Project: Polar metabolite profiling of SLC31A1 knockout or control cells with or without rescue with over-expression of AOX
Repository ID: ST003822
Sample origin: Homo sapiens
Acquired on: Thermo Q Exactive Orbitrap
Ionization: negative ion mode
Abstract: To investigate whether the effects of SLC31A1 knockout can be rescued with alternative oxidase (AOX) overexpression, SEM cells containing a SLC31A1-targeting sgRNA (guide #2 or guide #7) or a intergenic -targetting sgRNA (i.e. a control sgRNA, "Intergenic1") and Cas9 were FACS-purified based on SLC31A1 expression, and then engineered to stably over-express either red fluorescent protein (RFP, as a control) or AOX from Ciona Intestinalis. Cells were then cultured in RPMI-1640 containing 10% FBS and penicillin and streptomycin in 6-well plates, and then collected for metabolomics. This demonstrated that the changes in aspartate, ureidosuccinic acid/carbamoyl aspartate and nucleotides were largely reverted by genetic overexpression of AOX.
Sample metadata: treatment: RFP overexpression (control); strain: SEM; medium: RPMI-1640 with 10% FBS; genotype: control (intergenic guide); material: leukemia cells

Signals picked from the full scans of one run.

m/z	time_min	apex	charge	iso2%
291.072	9.75	8.5e4	-	-
154.994	9.75	7.9e4	-	-
546.100	9.75	7.9e4	-	-
229.012	9.75	7.7e4	-	-
584.125	9.77	6.1e5	1	6
268.076	9.77	7.4e4	-	-
275.041	9.77	1.6e6	-	-
191.030	9.77	5.0e5	-	-
395.084	9.77	4.0e5	-	-
152.981	9.77	3.5e5	-	-
98.025	9.77	2.6e5	-	-
190.950	9.77	2.5e5	-	-
523.074	9.77	2.3e5	-	-
146.982	9.77	2.2e5	-	-
128.980	9.77	2.1e5	-	-
337.078	9.77	1.9e5	-	-
112.999	9.77	1.5e5	-	-
86.987	9.77	1.3e5	-	-
185.112	9.77	1.3e5	-	-
567.119	9.77	9.7e4	-	-
404.066	9.77	9.6e4	-	-
603.140	9.77	9.5e4	-	-
279.036	9.77	8.0e4	-	-
465.091	9.77	8.0e4	-	-
505.104	9.77	7.6e4	-	-
381.047	9.80	7.1e5	-	-
147.035	9.80	5.4e5	-	-
166.044	9.80	5.1e5	-	-
147.024	9.80	4.9e5	-	-
228.052	9.80	4.6e5	-	-
217.016	9.80	2.7e5	-	-
276.045	9.80	2.3e5	-	-
578.961	9.80	2.3e5	1	12
405.030	9.80	1.6e5	-	-
177.004	9.80	1.4e5	-	-
152.035	9.80	1.2e5	-	-
411.079	9.80	1.2e5	-	-
164.028	9.80	1.2e5	-	-
362.042	9.80	1.0e5	-	-
424.082	9.80	9.9e4	-	-
429.090	9.80	9.8e4	-	-
439.053	9.80	9.2e4	-	-
131.026	9.80	9.0e4	-	-
427.108	9.80	8.1e4	-	-
515.089	9.80	7.7e4	-	-
428.058	9.81	1.2e6	-	-
390.037	9.81	1.1e6	-	-
441.050	9.81	2.9e5	-	-
88.012	9.82	8.4e5	-	-
392.036	9.82	6.0e5	-	-
100.012	9.82	4.9e5	-	-
217.036	9.82	4.4e5	-	-
411.049	9.82	4.3e5	-	-
207.051	9.82	2.4e5	-	-
801.121	9.82	2.4e5	-	-
365.055	9.82	1.9e5	-	-
183.007	9.82	1.9e5	-	-
635.045	9.82	1.8e5	-	-
118.023	9.82	1.8e5	-	-
394.069	9.82	1.2e5	-	-
431.082	9.82	9.4e4	-	-
183.000	9.82	9.0e4	-	-
246.034	9.82	8.8e4	-	-
90.028	9.82	8.3e4	-	-
231.015	9.82	8.1e4	-	-
346.024	9.82	7.8e4	-	-
103.040	9.82	7.6e4	-	-
640.030	9.84	2.0e5	-	-
355.053	9.84	1.4e5	-	-
164.057	9.84	1.5e6	-	-
193.024	9.84	1.3e6	-	-
130.999	9.84	8.8e5	-	-
429.059	9.84	4.3e5	-	-
102.028	9.84	3.0e5	-	-
515.056	9.84	2.2e5	-	-
126.020	9.84	1.9e5	-	-
361.041	9.84	1.9e5	-	-
343.030	9.84	1.8e5	1	-
158.925	9.84	1.6e5	-	-
599.020	9.84	1.6e5	-	-
466.003	9.84	1.4e5	-	-
930.090	9.84	1.2e5	-	-
653.055	9.84	1.2e5	-	-
246.975	9.84	1.2e5	-	-
365.037	9.84	1.1e5	-	-
601.073	9.84	1.0e5	-	-
448.995	9.84	9.7e4	-	-
157.087	9.84	9.3e4	-	-
222.041	9.84	9.3e4	-	-
247.967	9.84	8.8e4	-	-
397.100	9.84	8.0e4	-	-
371.047	9.84	7.7e4	-	-
425.004	9.86	5.2e5	-	-
617.033	9.86	2.1e5	1	-
412.051	9.86	7.5e4	-	-
245.972	9.87	1.5e6	-	-
149.034	9.87	8.4e5	-	-
73.029	9.87	7.1e5	-	-
443.014	9.87	6.4e5	1	-
853.059	9.87	6.0e5	-	-
428.028	9.87	5.8e5	-	-
78.959	9.87	5.5e5	-	-
290.968	9.87	3.7e5	-	-
447.991	9.87	3.1e5	-	-
208.047	9.87	2.9e5	-	-
89.013	9.87	2.5e5	-	-
84.017	9.87	1.7e5	-	-
393.038	9.87	1.7e5	-	-
172.025	9.87	1.5e5	-	-
331.031	9.87	1.5e5	-	-
609.090	9.87	1.5e5	-	-
658.036	9.87	1.3e5	-	-
86.001	9.87	1.3e5	-	-
154.994	9.87	1.1e5	-	-
513.091	9.87	1.0e5	-	-
415.052	9.87	9.8e4	-	-
430.063	9.87	8.3e4	-	-
439.014	9.87	7.9e4	-	-
284.268	9.87	7.6e4	-	-
421.100	9.87	7.5e4	-	-
346.057	9.89	1.3e6	1	-
302.534	9.89	7.1e5	-	-
481.039	9.89	1.7e5	2	-
324.033	9.89	1.1e5	-	-
423.040	9.89	3.0e5	-	-
147.078	9.89	2.4e5	-	-
86.033	9.89	2.2e5	-	-
140.983	9.89	2.2e5	-	-
129.058	9.89	2.0e5	-	-
533.066	9.89	1.9e5	-	-
461.025	9.89	1.8e5	-	-
129.030	9.89	1.3e5	-	-
154.981	9.89	1.1e5	-	-
429.030	9.89	1.1e5	-	-
281.028	9.89	1.0e5	-	-
87.030	9.89	1.0e5	-	-
241.218	9.89	9.8e4	-	-
112.004	9.89	9.5e4	-	-
233.155	9.89	9.2e4	-	-
323.029	9.91	9.2e5	-	-
134.047	9.92	5.7e5	-	-
177.041	9.92	2.8e5	-	-
191.090	9.92	2.1e5	-	-
185.010	9.92	1.4e5	-	-
381.544	9.92	1.4e5	-	-
541.084	9.92	1.2e5	-	-
520.991	9.92	1.2e5	-	-
153.020	9.92	9.9e4	-	-
213.002	9.92	9.6e4	-	-
397.044	9.92	9.4e4	-	-
315.036	9.92	9.2e4	-	-
539.001	9.92	8.1e4	-	-
380.052	9.94	1.6e5	-	-
112.012	9.94	1.0e6	1	-
129.059	9.94	1.9e5	-	-
361.019	9.94	1.8e5	-	-
149.046	9.94	1.8e5	-	-
393.048	9.94	1.6e5	-	-
161.036	9.94	1.4e5	-	-
345.083	9.94	1.2e5	-	-
363.058	9.94	1.1e5	-	-
86.025	9.94	9.7e4	-	-
258.039	9.94	8.8e4	-	-
143.035	9.94	7.5e4	-	-
249.026	9.97	1.8e5	-	-
146.983	9.97	1.7e5	-	-
559.098	9.97	1.5e5	-	-
96.009	9.97	1.4e5	-	-
454.093	9.97	1.3e5	-	-
285.026	9.97	1.3e5	-	-
102.020	9.97	1.1e5	-	-
343.079	9.97	9.4e4	-	-
601.127	9.97	9.3e4	-	-
465.069	9.97	8.6e4	-	-
231.051	9.99	1.5e6	1	-
424.043	9.99	1.1e6	-	-
426.041	9.99	3.8e5	-	-
440.999	9.99	2.7e5	-	-
174.013	9.99	2.0e5	-	-
613.144	9.99	1.8e5	-	-
125.995	9.99	1.0e5	-	-
143.072	9.99	9.6e4	-	-
478.090	9.99	9.6e4	-	-
451.092	9.99	9.1e4	-	-
223.025	9.99	8.6e4	-	-
153.946	9.99	8.0e4	-	-
481.065	9.99	7.8e4	-	-
422.990	9.99	7.6e4	-	-
406.032	10.01	8.0e5	-	-
157.087	10.02	9.8e4	-	-
479.086	10.04	2.0e5	-	-
201.004	10.04	9.4e5	-	-
417.053	10.04	8.0e5	1	-
399.042	10.04	7.5e5	-	-
119.035	10.04	6.1e5	-	-
342.077	10.04	4.7e5	-	-
634.048	10.04	4.5e5	-	-
438.983	10.04	1.8e5	-	-
755.081	10.04	1.7e5	-	-
199.171	10.04	1.6e5	-	-
